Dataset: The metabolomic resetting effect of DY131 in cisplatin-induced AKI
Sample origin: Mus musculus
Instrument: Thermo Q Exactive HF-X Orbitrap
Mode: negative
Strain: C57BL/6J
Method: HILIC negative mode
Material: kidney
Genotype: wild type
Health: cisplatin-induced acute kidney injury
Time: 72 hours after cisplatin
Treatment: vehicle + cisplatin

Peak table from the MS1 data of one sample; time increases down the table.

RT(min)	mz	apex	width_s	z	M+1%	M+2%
1.01	483.115	2.4e5	9	1	18	-
1.01	799.547	1.2e5	4	-	-	-
1.01	154.036	1.2e5	5	-	-	-
1.01	360.148	1.2e5	4	-	-	-
1.01	736.492	1.1e5	6	-	-	-
1.01	194.045	9.8e4	8	-	-	-
1.01	870.614	6.7e4	9	-	-	-
1.01	214.035	6.1e4	13	-	-	-
1.01	167.118	3.9e4	10	-	-	-
1.03	740.522	2.6e5	6	-	-	-
1.03	309.170	2.4e5	5	-	-	-
1.03	269.212	2.1e5	5	-	-	-
1.03	179.037	1.1e5	24	-	-	-
1.03	482.120	5.3e4	9	-	-	-
1.04	271.227	2.0e5	5	-	-	-
1.04	229.944	1.9e5	8	-	-	-
1.04	874.595	1.5e5	14	-	-	-
1.04	792.578	1.5e5	15	-	-	-
1.04	231.941	1.4e5	8	-	-	-
1.04	267.196	1.3e5	6	-	-	-
1.04	127.002	1.1e5	10	-	-	-
1.04	190.053	9.7e4	8	-	-	-
1.04	243.196	9.2e4	7	-	-	-
1.04	894.617	8.4e4	23	-	-	-
1.04	354.247	7.3e4	5	-	-	-
1.04	284.267	5.9e4	5	-	-	-
1.06	217.002	8.9e4	22	-	-	-
1.06	719.487	8.5e4	6	1	58	-
1.07	259.012	2.5e5	4	-	-	-
1.09	892.607	2.7e5	22	1	45	-
1.09	325.274	2.4e5	6	1	30	-
1.09	85.003	1.7e5	28	-	-	-
1.09	241.180	1.5e5	7	-	-	-
1.09	342.247	1.2e5	10	-	-	-
1.09	721.502	1.2e5	8	-	-	-
1.09	161.044	9.7e4	22	-	-	-
1.09	183.022	6.1e4	10	-	-	-
1.09	144.065	5.2e4	5	-	-	-
1.10	112.050	2.5e5	8	-	-	-
1.10	867.592	1.8e5	18	-	-	-
1.10	239.164	1.1e5	12	-	-	-
1.10	126.030	8.9e4	12	-	-	-
1.10	218.048	6.5e4	7	-	-	-
1.10	264.091	5.5e4	5	-	-	-
1.10	133.001	2.9e4	7	-	-	-
1.12	97.039	1.5e5	29	-	-	-
1.12	888.576	1.4e5	19	1	76	-
1.12	875.599	7.8e4	19	-	-	-
1.12	174.011	4.2e4	5	-	-	-
1.13	890.590	1.7e5	19	1	53	-
1.13	165.091	4.8e4	6	-	-	-
1.15	824.581	1.3e5	38	1	59	-
1.15	169.086	8.4e4	9	-	-	-
1.15	162.055	3.9e4	11	-	-	-
1.16	852.605	2.3e5	36	-	-	-
1.16	220.917	2.2e5	14	-	-	-
1.16	222.914	1.6e5	16	-	-	-
1.16	130.022	7.1e4	15	-	-	-
1.16	92.024	6.2e4	14	-	-	-
1.18	185.117	1.0e5	20	-	-	-
1.18	109.941	6.0e4	16	-	-	-
1.18	827.598	5.4e4	7	-	-	-
1.18	94.029	4.3e4	15	-	-	-
1.18	158.060	4.0e4	9	-	-	-
1.18	158.910	3.4e4	5	-	-	-
1.18	168.102	2.7e4	5	-	-	-
1.19	320.080	1.3e5	16	-	-	-
1.19	751.545	9.8e4	5	-	-	-
1.19	156.990	7.8e4	9	-	-	-
1.19	312.171	6.2e4	43	-	-	-
1.19	224.911	5.6e4	12	-	-	-
1.19	90.027	4.8e4	14	-	-	-
1.19	557.281	4.4e4	14	-	-	-
1.22	184.024	7.9e4	6	-	-	-
1.22	218.012	5.8e4	4	-	-	-
1.22	182.012	4.5e4	5	-	-	-
1.24	71.013	1.6e5	21	-	-	-
1.24	174.016	1.3e5	7	-	-	-
1.24	96.959	1.2e5	53	-	-	-
1.24	253.029	4.6e4	9	-	-	-
1.24	160.060	3.9e4	6	-	-	-
1.25	826.594	1.4e5	68	-	-	-
1.25	187.133	4.9e4	11	-	-	-
1.25	878.622	4.6e4	9	-	-	-
1.25	193.008	4.2e4	6	-	-	-
1.25	150.055	4.2e4	14	-	-	-
1.27	202.050	2.6e5	13	-	-	-
1.27	194.989	8.3e4	7	-	-	-
1.27	326.187	3.4e4	7	-	-	-
1.28	331.059	8.8e4	6	-	-	-
1.28	202.995	7.9e4	14	-	-	-
1.30	72.008	2.8e4	11	-	-	-
1.31	213.016	5.5e4	5	-	-	-
1.31	160.039	5.2e4	4	-	-	-
1.33	215.164	5.0e4	11	-	-	-
1.34	115.039	2.7e5	13	-	-	-
1.34	196.010	2.6e5	9	-	-	-
1.34	166.993	1.6e5	55	-	-	-
1.34	213.149	8.0e4	8	-	-	-
1.34	308.970	4.5e4	4	-	-	-
